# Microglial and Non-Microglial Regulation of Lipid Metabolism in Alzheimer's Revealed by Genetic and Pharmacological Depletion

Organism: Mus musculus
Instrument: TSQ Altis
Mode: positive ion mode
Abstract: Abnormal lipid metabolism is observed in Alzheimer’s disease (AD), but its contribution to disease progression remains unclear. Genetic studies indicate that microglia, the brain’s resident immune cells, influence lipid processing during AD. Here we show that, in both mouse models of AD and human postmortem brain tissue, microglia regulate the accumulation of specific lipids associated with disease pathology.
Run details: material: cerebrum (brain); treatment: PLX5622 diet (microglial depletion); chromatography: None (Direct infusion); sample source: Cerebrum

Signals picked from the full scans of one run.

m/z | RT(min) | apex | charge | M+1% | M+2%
876.0 | 0.07 | 2.5e5 | - | - | -
560.3 | 0.12 | 2.7e5 | - | - | -
978.4 | 0.12 | 2.6e5 | - | - | -
973.2 | 0.12 | 2.4e5 | - | - | -
644.5 | 0.12 | 2.4e5 | - | - | -
614.9 | 0.12 | 2.1e5 | - | - | -
959.9 | 0.12 | 1.8e5 | - | - | -
983.1 | 0.13 | 2.6e5 | - | - | -
513.4 | 0.13 | 2.5e5 | - | - | -
608.5 | 0.13 | 2.0e5 | - | - | -
636.6 | 0.15 | 2.4e5 | - | - | -
510.6 | 0.15 | 1.6e5 | - | - | -
903.8 | 0.17 | 2.7e5 | - | - | -
920.1 | 0.17 | 2.6e5 | 1 | 80 | -
686.2 | 0.17 | 2.4e5 | - | - | -
552.5 | 0.18 | 2.7e5 | - | - | -
980.0 | 0.22 | 2.5e5 | 1 | 97 | -
948.1 | 0.23 | 2.4e5 | - | - | -
581.9 | 0.23 | 2.4e5 | - | - | -
964.1 | 0.23 | 2.2e5 | - | - | -
997.0 | 0.25 | 2.7e5 | - | - | -
987.6 | 0.25 | 2.7e5 | - | - | -
584.0 | 0.25 | 2.6e5 | - | - | -
940.0 | 0.25 | 2.5e5 | - | - | -
883.1 | 0.25 | 2.4e5 | - | - | -
575.7 | 0.27 | 2.6e5 | - | - | -
558.9 | 0.27 | 2.5e5 | - | - | -
975.0 | 0.27 | 2.4e5 | - | - | -
990.0 | 0.27 | 2.3e5 | - | - | -
650.2 | 0.27 | 2.0e5 | - | - | -
977.9 | 0.28 | 2.6e5 | - | - | -
887.1 | 0.28 | 2.5e5 | - | - | -
540.4 | 0.28 | 2.1e5 | - | - | -
990.7 | 0.28 | 2.1e5 | - | - | -
672.0 | 0.28 | 2.0e5 | - | - | -
981.7 | 0.30 | 2.6e5 | - | - | -
542.3 | 0.30 | 2.5e5 | - | - | -
948.9 | 0.30 | 2.4e5 | - | - | -
636.1 | 0.30 | 2.0e5 | - | - | -
880.7 | 0.32 | 2.6e5 | - | - | -
620.1 | 0.32 | 2.3e5 | - | - | -
592.1 | 0.32 | 2.2e5 | - | - | -
521.9 | 0.32 | 1.9e5 | - | - | -
637.7 | 0.32 | 1.4e5 | - | - | -
551.6 | 0.33 | 2.5e5 | - | - | -
954.2 | 0.33 | 2.5e5 | - | - | -
618.9 | 0.33 | 2.0e5 | - | - | -
720.8 | 0.35 | 2.5e5 | - | - | -
965.5 | 0.35 | 2.4e5 | - | - | -
585.7 | 0.35 | 2.2e5 | - | - | -
875.1 | 0.35 | 2.2e5 | - | - | -
543.9 | 0.35 | 1.6e5 | - | - | -
940.6 | 0.37 | 2.6e5 | - | - | -
685.9 | 0.38 | 2.3e5 | - | - | -
916.9 | 0.38 | 2.3e5 | - | - | -
628.2 | 0.38 | 2.2e5 | - | - | -
568.6 | 0.38 | 1.5e5 | - | - | -
874.2 | 0.40 | 2.5e5 | - | - | -
978.7 | 0.40 | 2.3e5 | - | - | -
644.1 | 0.40 | 1.9e5 | - | - | -
945.6 | 0.42 | 2.7e5 | - | - | -
976.1 | 0.42 | 2.4e5 | - | - | -
997.3 | 0.42 | 2.4e5 | - | - | -
880.3 | 0.42 | 2.2e5 | - | - | -
592.7 | 0.42 | 2.1e5 | - | - | -
648.7 | 0.42 | 2.0e5 | - | - | -
967.5 | 0.43 | 2.4e5 | - | - | -
586.4 | 0.43 | 2.1e5 | - | - | -
999.0 | 0.45 | 2.6e5 | - | - | -
956.8 | 0.45 | 2.6e5 | - | - | -
968.5 | 0.45 | 2.5e5 | - | - | -
620.4 | 0.45 | 2.5e5 | - | - | -
916.4 | 0.48 | 2.4e5 | - | - | -
611.6 | 0.48 | 2.3e5 | - | - | -
626.0 | 0.48 | 2.2e5 | - | - | -
585.6 | 0.48 | 2.0e5 | - | - | -
957.7 | 0.50 | 2.6e5 | - | - | -
584.3 | 0.50 | 2.4e5 | - | - | -
610.5 | 0.50 | 2.4e5 | - | - | -
643.2 | 0.50 | 2.2e5 | - | - | -
936.6 | 0.52 | 2.6e5 | - | - | -
513.1 | 0.52 | 2.4e5 | - | - | -
557.0 | 0.52 | 2.2e5 | - | - | -
903.3 | 0.53 | 2.7e5 | - | - | -
906.2 | 0.53 | 2.6e5 | - | - | -
553.2 | 0.53 | 2.5e5 | - | - | -
996.7 | 0.53 | 2.5e5 | - | - | -
671.4 | 0.53 | 2.4e5 | - | - | -
640.3 | 0.53 | 2.0e5 | - | - | -
687.0 | 0.55 | 2.6e5 | - | - | -
989.6 | 0.55 | 2.6e5 | - | - | -
616.7 | 0.55 | 2.3e5 | - | - | -
557.7 | 0.55 | 1.9e5 | - | - | -
707.8 | 0.55 | 1.7e5 | - | - | -
923.7 | 0.57 | 2.6e5 | - | - | -
598.1 | 0.57 | 2.3e5 | - | - | -
988.0 | 0.57 | 2.2e5 | - | - | -
567.9 | 0.57 | 1.7e5 | - | - | -
907.6 | 0.58 | 2.6e5 | - | - | -
978.7 | 0.58 | 2.2e5 | - | - | -
